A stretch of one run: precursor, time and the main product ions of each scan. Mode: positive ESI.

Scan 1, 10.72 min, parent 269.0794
major, over 50% | 142.939
moderate, 15 to 50% | 269.078
minor, up to 15% | 57.071 / 68.008 / 69.070 / 121.101

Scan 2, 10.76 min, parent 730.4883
major, over 50% | 74.097 / 183.162
moderate, 15 to 50% | 185.160
minor, up to 15% | 75.101 / 147.185 / 286.801 / 292.228 / 294.226 / 332.258 / 401.297 / 403.293 / 485.563 / 605.424 / 664.877

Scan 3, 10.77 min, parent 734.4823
major, over 50% | 74.097
moderate, 15 to 50% | 183.162 / 185.159
minor, up to 15% | 57.071 / 75.100 / 147.185 / 184.167 / 294.224 / 303.319 / 403.290 / 405.284

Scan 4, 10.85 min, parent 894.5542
major, over 50% | 74.097 / 183.162
moderate, 15 to 50% | 147.186 / 185.159 / 403.291
minor, up to 15% | 75.101 / 184.166 / 217.786 / 292.227 / 294.224 / 303.340 / 401.293 / 405.287 / 476.219

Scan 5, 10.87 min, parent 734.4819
major, over 50% | 74.097 / 183.162 / 185.159
minor, up to 15% | 57.071 / 75.100 / 147.186 / 184.166 / 186.162 / 218.160 / 218.184 / 294.225 / 296.221 / 403.291 / 405.290

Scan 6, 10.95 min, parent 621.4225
major, over 50% | 74.097
moderate, 15 to 50% | 183.162
minor, up to 15% | 147.186 / 185.159

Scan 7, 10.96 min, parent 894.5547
major, over 50% | 74.097 / 183.162
moderate, 15 to 50% | 147.186 / 185.159 / 401.293 / 403.291
minor, up to 15% | 184.165 / 218.240 / 218.266 / 292.228 / 294.226 / 303.330 / 405.289 / 507.052

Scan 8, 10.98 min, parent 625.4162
major, over 50% | 74.097
moderate, 15 to 50% | 183.163 / 185.159
minor, up to 15% | 57.071 / 75.100 / 131.126 / 147.186 / 171.014 / 184.164 / 186.162 / 303.314 / 405.698

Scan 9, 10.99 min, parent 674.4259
major, over 50% | 74.097 / 183.162
minor, up to 15% | 57.071 / 140.956 / 147.185 / 170.168 / 185.160 / 292.230 / 294.226 / 303.313 / 403.297 / 500.690 / 516.609

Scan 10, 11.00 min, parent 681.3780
major, over 50% | 74.097
moderate, 15 to 50% | 132.055 / 134.052
minor, up to 15% | 57.071 / 75.100 / 96.079 / 183.163 / 185.159 / 205.145 / 207.141 / 241.121 / 243.118 / 303.322 / 352.184

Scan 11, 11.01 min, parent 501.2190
major, over 50% | 74.097
minor, up to 15% | 57.071 / 75.100

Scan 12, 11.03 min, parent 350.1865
major, over 50% | 74.097 / 132.055
moderate, 15 to 50% | 96.079
minor, up to 15% | 79.870 / 155.885 / 172.034 / 204.775 / 217.969 / 303.320

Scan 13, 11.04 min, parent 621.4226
major, over 50% | 74.097 / 183.162
minor, up to 15% | 57.071 / 147.186 / 185.159

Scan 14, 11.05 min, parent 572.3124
major, over 50% | 74.097 / 132.055
moderate, 15 to 50% | 134.052
minor, up to 15% | 75.101 / 89.060 / 96.079 / 110.045 / 183.163 / 185.158 / 205.144 / 207.142 / 243.118 / 303.333 / 357.982

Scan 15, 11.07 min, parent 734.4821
major, over 50% | 74.097
moderate, 15 to 50% | 183.162 / 185.159
minor, up to 15% | 57.071 / 75.100 / 142.159 / 147.186 / 184.165 / 186.162 / 217.128 / 217.155 / 294.225 / 403.290 / 405.287

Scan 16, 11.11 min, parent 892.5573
major, over 50% | 74.097 / 183.162
moderate, 15 to 50% | 147.185 / 401.294
minor, up to 15% | 66.024 / 185.159 / 202.891 / 292.228 / 294.226 / 303.328 / 403.292 / 406.443

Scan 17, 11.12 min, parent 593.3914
major, over 50% | 74.097
moderate, 15 to 50% | 91.058 / 183.162
minor, up to 15% | 57.071 / 73.047 / 121.937 / 147.185 / 167.056 / 185.159 / 239.095 / 285.009 / 299.063 / 310.311 / 355.070

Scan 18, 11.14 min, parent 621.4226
major, over 50% | 74.097 / 183.162
minor, up to 15% | 57.071 / 147.186 / 185.159 / 217.836

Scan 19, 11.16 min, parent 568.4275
major, over 50% | 74.097
minor, up to 15% | 57.071 / 132.055 / 182.154 / 183.163 / 199.180 / 205.144 / 218.038 / 446.402

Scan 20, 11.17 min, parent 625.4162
major, over 50% | 74.097
moderate, 15 to 50% | 183.162 / 185.159
minor, up to 15% | 57.070 / 75.100 / 132.040 / 147.185 / 171.015 / 186.161 / 288.051

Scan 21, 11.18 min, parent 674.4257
major, over 50% | 74.097 / 183.163
minor, up to 15% | 89.011 / 147.186 / 185.159 / 198.199 / 238.909 / 265.841 / 303.324 / 320.253 / 358.313 / 546.925

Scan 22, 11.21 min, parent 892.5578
major, over 50% | 74.097 / 183.163
moderate, 15 to 50% | 401.293
minor, up to 15% | 147.186 / 149.005 / 162.125 / 185.159 / 303.310 / 303.350 / 403.290 / 414.145 / 620.140

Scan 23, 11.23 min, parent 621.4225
major, over 50% | 74.097
moderate, 15 to 50% | 183.162
minor, up to 15% | 57.071 / 147.186 / 185.159

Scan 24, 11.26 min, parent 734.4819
major, over 50% | 74.097 / 183.162
moderate, 15 to 50% | 185.159
minor, up to 15% | 57.070 / 75.100 / 142.159 / 147.186 / 184.165 / 186.162 / 219.754 / 292.226 / 294.225 / 303.319 / 403.292

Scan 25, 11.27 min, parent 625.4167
major, over 50% | 74.097
moderate, 15 to 50% | 183.163 / 185.159
minor, up to 15% | 67.055 / 75.100 / 85.868 / 147.186 / 151.923 / 171.014 / 272.714 / 303.314 / 303.347 / 341.246

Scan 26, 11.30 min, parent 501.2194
major, over 50% | 74.097
moderate, 15 to 50% | 220.128
minor, up to 15% | 219.191 / 303.316 / 388.311 / 484.859

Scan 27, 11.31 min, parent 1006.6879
major, over 50% | 74.097
moderate, 15 to 50% | 459.360
minor, up to 15% | 211.987 / 386.273 / 673.203 / 941.727

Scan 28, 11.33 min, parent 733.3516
major, over 50% | 74.097
moderate, 15 to 50% | 183.162
minor, up to 15% | 57.071 / 75.100 / 147.185 / 184.166 / 185.159 / 186.163 / 217.253 / 357.144 / 394.074 / 509.343 / 512.202

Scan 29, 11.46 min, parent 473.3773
major, over 50% | 74.097 / 357.147
moderate, 15 to 50% | 80.948
minor, up to 15% | 57.071 / 91.872 / 216.871 / 216.897 / 303.335 / 332.065 / 358.151

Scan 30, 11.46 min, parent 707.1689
major, over 50% | 707.163
moderate, 15 to 50% | 74.097
minor, up to 15% | 146.879 / 357.145

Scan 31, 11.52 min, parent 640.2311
major, over 50% | 237.079
moderate, 15 to 50% | 74.097 / 142.159 / 217.019
minor, up to 15% | 80.948 / 176.084 / 223.065 / 241.963 / 297.048 / 303.310 / 326.184 / 349.182 / 357.147 / 477.385

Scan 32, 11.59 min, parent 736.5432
major, over 50% | 74.097
minor, up to 15% | 57.071 / 216.919 / 272.971 / 303.334 / 327.077 / 357.148 / 376.347 / 383.144 / 439.202 / 495.266 / 551.326 / 607.388

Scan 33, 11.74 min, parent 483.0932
major, over 50% | 357.147
moderate, 15 to 50% | 80.948
minor, up to 15% | 55.995 / 89.060 / 133.911 / 141.891 / 167.908 / 257.953 / 442.299 / 443.110

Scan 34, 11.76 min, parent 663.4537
major, over 50% | 439.203 / 495.266
moderate, 15 to 50% | 57.071 / 327.078 / 383.141 / 551.327
minor, up to 15% | 74.097 / 80.948 / 83.076 / 90.977 / 128.077 / 180.879 / 201.806 / 607.388

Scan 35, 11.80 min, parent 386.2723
major, over 50% | 74.097
minor, up to 15% | 57.071

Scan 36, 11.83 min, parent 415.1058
major, over 50% | 357.147
moderate, 15 to 50% | 80.949
minor, up to 15% | 82.945 / 217.132 / 303.312 / 316.995 / 357.192 / 398.172

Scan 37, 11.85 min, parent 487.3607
major, over 50% | 487.362
moderate, 15 to 50% | 74.097 / 216.903
minor, up to 15% | 56.016 / 80.949 / 137.847 / 216.929 / 303.312 / 303.343 / 458.788

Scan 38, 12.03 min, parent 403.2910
major, over 50% | 74.097
moderate, 15 to 50% | 80.948
minor, up to 15% | 82.002 / 82.945 / 90.977 / 94.082 / 183.162

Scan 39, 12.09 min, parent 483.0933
major, over 50% | 357.147
moderate, 15 to 50% | 80.948
minor, up to 15% | 90.977 / 217.947 / 268.884 / 303.328 / 309.306 / 357.197 / 398.171 / 404.785 / 414.206

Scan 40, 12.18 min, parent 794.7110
major, over 50% | 794.711
moderate, 15 to 50% | 513.439
minor, up to 15% | 74.097 / 86.994 / 96.901 / 256.856 / 303.323 / 335.165 / 336.167 / 358.152 / 471.801 / 674.298

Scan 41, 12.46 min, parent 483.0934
major, over 50% | 357.147
moderate, 15 to 50% | 80.948
minor, up to 15% | 90.977 / 148.054

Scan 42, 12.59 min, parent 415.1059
major, over 50% | 357.147
moderate, 15 to 50% | 80.948
minor, up to 15% | 52.979 / 73.047 / 82.945 / 91.058 / 121.867 / 344.978

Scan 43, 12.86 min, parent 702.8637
major, over 50% | 90.977 / 158.964 / 226.952
moderate, 15 to 50% | 129.988 / 371.163
minor, up to 15% | 80.948 / 156.175 / 265.963 / 303.322 / 362.927 / 611.871 / 630.059

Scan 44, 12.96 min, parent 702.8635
major, over 50% | 90.977 / 158.964 / 226.952
moderate, 15 to 50% | 371.163
minor, up to 15% | 129.988 / 247.070 / 362.929 / 439.152 / 494.595

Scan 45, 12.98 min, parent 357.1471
major, over 50% | 357.147
moderate, 15 to 50% | 217.013
minor, up to 15% | 57.951 / 165.028 / 303.321 / 319.245

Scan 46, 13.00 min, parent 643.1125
major, over 50% | 371.162
minor, up to 15% | 74.097 / 90.977 / 158.964 / 159.005 / 218.119 / 270.109 / 439.149

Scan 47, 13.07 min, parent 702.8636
major, over 50% | 90.977 / 158.964 / 226.952
moderate, 15 to 50% | 129.988 / 218.831 / 371.162
minor, up to 15% | 80.949 / 89.060 / 95.045 / 153.910 / 265.963 / 303.322 / 362.927 / 439.152

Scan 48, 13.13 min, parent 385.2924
major, over 50% | 385.294
moderate, 15 to 50% | 218.081
minor, up to 15% | 50.936 / 50.946 / 50.974 / 57.906 / 174.076 / 218.055 / 303.312 / 303.674

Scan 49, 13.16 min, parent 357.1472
major, over 50% | 357.147
minor, up to 15% | 186.044 / 217.829 / 217.855

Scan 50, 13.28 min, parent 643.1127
major, over 50% | 371.163
minor, up to 15% | 90.977 / 303.332 / 390.025 / 439.148

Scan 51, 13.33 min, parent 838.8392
major, over 50% | 90.977 / 226.951
moderate, 15 to 50% | 158.964 / 218.061 / 371.162
minor, up to 15% | 81.972 / 129.988 / 136.072 / 265.964 / 303.324 / 362.926 / 527.664 / 572.254

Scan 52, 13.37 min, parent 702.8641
major, over 50% | 90.977 / 158.964 / 226.952
moderate, 15 to 50% | 371.163
minor, up to 15% | 52.930 / 80.949 / 129.988 / 217.939 / 217.964 / 255.936 / 265.964 / 303.324 / 373.158 / 514.282

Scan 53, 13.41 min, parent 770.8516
major, over 50% | 90.977 / 158.964 / 226.952
moderate, 15 to 50% | 129.987 / 371.161
minor, up to 15% | 86.020 / 265.961 / 362.927 / 430.910

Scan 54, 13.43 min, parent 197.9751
major, over 50% | 62.982 / 129.988
moderate, 15 to 50% | 142.159
minor, up to 15% | 69.071 / 85.998 / 90.977

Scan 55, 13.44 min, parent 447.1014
major, over 50% | 311.126
moderate, 15 to 50% | 142.939 / 216.880
minor, up to 15% | 75.098 / 90.977 / 106.951 / 303.334 / 312.366 / 352.153

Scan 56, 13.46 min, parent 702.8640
major, over 50% | 90.977 / 158.964 / 226.952
minor, up to 15% | 74.097 / 90.006 / 129.987 / 177.114 / 208.052 / 265.962 / 303.324 / 362.927 / 371.161 / 533.835 / 685.732

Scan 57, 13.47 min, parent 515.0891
major, over 50% | 311.127
moderate, 15 to 50% | 142.938 / 217.954
minor, up to 15% | 56.064 / 60.017 / 90.977 / 106.951 / 295.861 / 303.340 / 311.165 / 352.151 / 379.112 / 464.278 / 474.533

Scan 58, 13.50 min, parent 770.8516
major, over 50% | 90.977 / 158.964 / 226.951
moderate, 15 to 50% | 129.988 / 371.162
minor, up to 15% | 80.948 / 195.014 / 265.962 / 303.329 / 362.927 / 571.288

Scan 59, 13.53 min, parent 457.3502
major, over 50% | 457.353
minor, up to 15% | 138.128 / 184.889 / 218.232 / 218.257 / 303.325 / 313.293

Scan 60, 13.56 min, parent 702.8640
major, over 50% | 90.977 / 158.964 / 226.952
moderate, 15 to 50% | 371.162
minor, up to 15% | 80.948 / 129.988 / 153.041 / 217.948 / 217.973 / 324.171 / 362.928

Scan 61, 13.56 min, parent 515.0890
major, over 50% | 311.127
moderate, 15 to 50% | 90.977 / 142.938
minor, up to 15% | 101.937 / 104.039 / 203.126 / 264.238 / 292.230 / 359.158

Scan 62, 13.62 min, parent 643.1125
major, over 50% | 371.162
minor, up to 15% | 59.937 / 74.097 / 90.977 / 158.964 / 311.126 / 439.150

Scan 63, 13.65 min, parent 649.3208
major, over 50% | 649.318
moderate, 15 to 50% | 529.370
minor, up to 15% | 154.123 / 186.149 / 303.326

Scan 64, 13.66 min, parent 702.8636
major, over 50% | 90.977 / 158.964 / 226.952
minor, up to 15% | 74.097 / 82.997 / 89.061 / 129.978 / 129.988 / 223.794 / 225.804 / 294.939 / 371.162 / 512.299 / 545.485

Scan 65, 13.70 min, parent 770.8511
major, over 50% | 90.977 / 158.964 / 226.952
moderate, 15 to 50% | 217.958 / 371.162
minor, up to 15% | 105.034 / 129.988 / 265.964 / 294.940 / 303.335 / 308.376 / 333.267 / 362.927 / 505.548

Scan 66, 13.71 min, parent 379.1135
major, over 50% | 142.939 / 311.126
moderate, 15 to 50% | 216.874
minor, up to 15% | 64.978 / 106.951 / 303.327 / 311.165 / 352.155

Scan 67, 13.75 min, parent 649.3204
major, over 50% | 649.317
moderate, 15 to 50% | 529.370
minor, up to 15% | 288.202 / 303.326 / 524.415

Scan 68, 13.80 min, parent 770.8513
major, over 50% | 90.977 / 158.964 / 226.952
minor, up to 15% | 102.983 / 124.117 / 129.988 / 265.962 / 270.000 / 303.316 / 362.925 / 371.163 / 521.355 / 529.231 / 721.313

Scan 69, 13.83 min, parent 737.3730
major, over 50% | 737.370
moderate, 15 to 50% | 74.097 / 617.423
minor, up to 15% | 57.071 / 142.160 / 500.545

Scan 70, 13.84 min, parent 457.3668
major, over 50% | 74.097
moderate, 15 to 50% | 219.239
minor, up to 15% | 91.094 / 104.022 / 303.333

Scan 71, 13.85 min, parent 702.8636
major, over 50% | 90.977 / 158.964 / 226.952
moderate, 15 to 50% | 129.988 / 371.162
minor, up to 15% | 80.948 / 184.814 / 223.789 / 265.964 / 321.789 / 355.152 / 362.927 / 560.191 / 597.393

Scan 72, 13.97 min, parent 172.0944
major, over 50% | 90.904 / 131.930 / 148.977 / 149.940
moderate, 15 to 50% | 89.907 / 89.940 / 107.951 / 125.961 / 130.933 / 130.967 / 148.944
minor, up to 15% | 71.930 / 108.914 / 167.951

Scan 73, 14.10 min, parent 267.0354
major, over 50% | 73.047 / 91.058
moderate, 15 to 50% | 219.814 / 229.001 / 252.982 / 265.021 / 267.035
minor, up to 15% | 225.043 / 227.023 / 242.231 / 247.013 / 248.989 / 251.005 / 259.735

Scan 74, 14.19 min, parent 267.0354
major, over 50% | 73.047 / 91.058
moderate, 15 to 50% | 229.002 / 252.983 / 265.020 / 267.035
minor, up to 15% | 75.027 / 114.074 / 211.027 / 225.044 / 227.022 / 247.012 / 248.989 / 251.004

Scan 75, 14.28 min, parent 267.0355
major, over 50% | 73.047 / 91.058
moderate, 15 to 50% | 229.002 / 252.983 / 265.020 / 267.035
minor, up to 15% | 75.027 / 114.074 / 211.028 / 225.043 / 227.023 / 247.012 / 250.971 / 251.004

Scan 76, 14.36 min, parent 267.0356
major, over 50% | 73.047 / 91.058
moderate, 15 to 50% | 229.001 / 252.983 / 265.020 / 267.035
minor, up to 15% | 190.989 / 211.027 / 220.982 / 225.042 / 227.022 / 247.012 / 248.989 / 251.005

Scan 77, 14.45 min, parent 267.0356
major, over 50% | 73.047 / 91.058
moderate, 15 to 50% | 229.002 / 252.984 / 265.020 / 267.035
minor, up to 15% | 75.027 / 114.073 / 211.027 / 223.028 / 225.042 / 227.023 / 247.012 / 251.004

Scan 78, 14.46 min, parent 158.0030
major, over 50% | 125.003
moderate, 15 to 50% | 78.998 / 97.008 / 106.992
minor, up to 15% | 57.034 / 63.003 / 72.082 / 74.061 / 87.056 / 100.076 / 113.060 / 116.071 / 130.008 / 148.019

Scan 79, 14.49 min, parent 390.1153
major, over 50% | 283.030 / 285.045
minor, up to 15% | 53.081 / 61.966 / 171.909 / 175.124 / 210.977 / 266.999 / 269.016 / 285.011 / 301.039

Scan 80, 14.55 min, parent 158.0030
major, over 50% | 125.003
moderate, 15 to 50% | 78.998 / 97.008 / 106.992
minor, up to 15% | 63.003 / 72.082 / 74.061 / 87.056 / 100.076 / 113.060 / 116.071 / 120.024 / 130.008 / 148.018

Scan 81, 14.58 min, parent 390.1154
major, over 50% | 283.030 / 285.046
minor, up to 15% | 62.921 / 227.097 / 245.159 / 267.000 / 301.040

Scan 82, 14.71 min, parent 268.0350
major, over 50% | 73.047 / 91.058
moderate, 15 to 50% | 74.047 / 219.262 / 229.001 / 230.002 / 253.983 / 266.020 / 268.036
minor, up to 15% | 71.006 / 74.051 / 92.057 / 92.062 / 228.023

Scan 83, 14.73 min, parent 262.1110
major, over 50% | 239.095
moderate, 15 to 50% | 73.047 / 91.058
minor, up to 15% | 125.837 / 145.829 / 219.877 / 219.899 / 221.084

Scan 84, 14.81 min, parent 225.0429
major, over 50% | 225.043
minor, up to 15% | 91.058 / 134.981

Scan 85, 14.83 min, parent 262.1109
major, over 50% | 239.095
moderate, 15 to 50% | 73.047 / 91.058
minor, up to 15% | 221.085

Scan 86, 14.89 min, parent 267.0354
major, over 50% | 73.047 / 91.058
moderate, 15 to 50% | 229.002 / 252.983 / 265.020 / 267.035
minor, up to 15% | 114.074 / 211.027 / 225.043 / 227.022 / 240.946 / 247.012 / 248.990 / 251.005

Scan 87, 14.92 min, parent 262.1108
major, over 50% | 91.058 / 239.095
moderate, 15 to 50% | 73.047
minor, up to 15% | 55.966 / 148.981 / 221.086 / 239.070

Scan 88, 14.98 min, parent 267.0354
major, over 50% | 73.047 / 91.058
moderate, 15 to 50% | 229.001 / 252.983 / 265.019 / 267.035
minor, up to 15% | 61.011 / 114.074 / 211.027 / 225.043 / 227.022 / 247.012 / 248.990 / 251.004

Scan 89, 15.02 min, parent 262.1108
major, over 50% | 91.058 / 239.095
moderate, 15 to 50% | 73.047
minor, up to 15% | 161.023 / 181.958 / 221.084

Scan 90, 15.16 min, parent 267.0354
major, over 50% | 73.047 / 91.058
moderate, 15 to 50% | 229.002 / 252.984 / 265.020 / 267.035
minor, up to 15% | 75.027 / 114.074 / 211.027 / 225.043 / 227.023 / 247.012 / 250.969 / 251.003

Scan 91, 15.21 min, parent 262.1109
major, over 50% | 91.058 / 239.095
moderate, 15 to 50% | 73.047
minor, up to 15% | 130.168 / 221.085 / 247.208

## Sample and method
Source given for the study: environmental samples
Mass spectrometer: Q Exactive HF
Preparation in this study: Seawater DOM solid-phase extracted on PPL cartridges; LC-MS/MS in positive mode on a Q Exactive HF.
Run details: setting: incubation experiment E2; extract: PPL solid-phase extraction; method: LC-MS/MS positive mode, Q Exactive HF; material: seawater dissolved organic matter
Data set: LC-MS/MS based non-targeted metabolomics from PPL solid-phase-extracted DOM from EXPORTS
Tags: DOM, LC-MS/MS
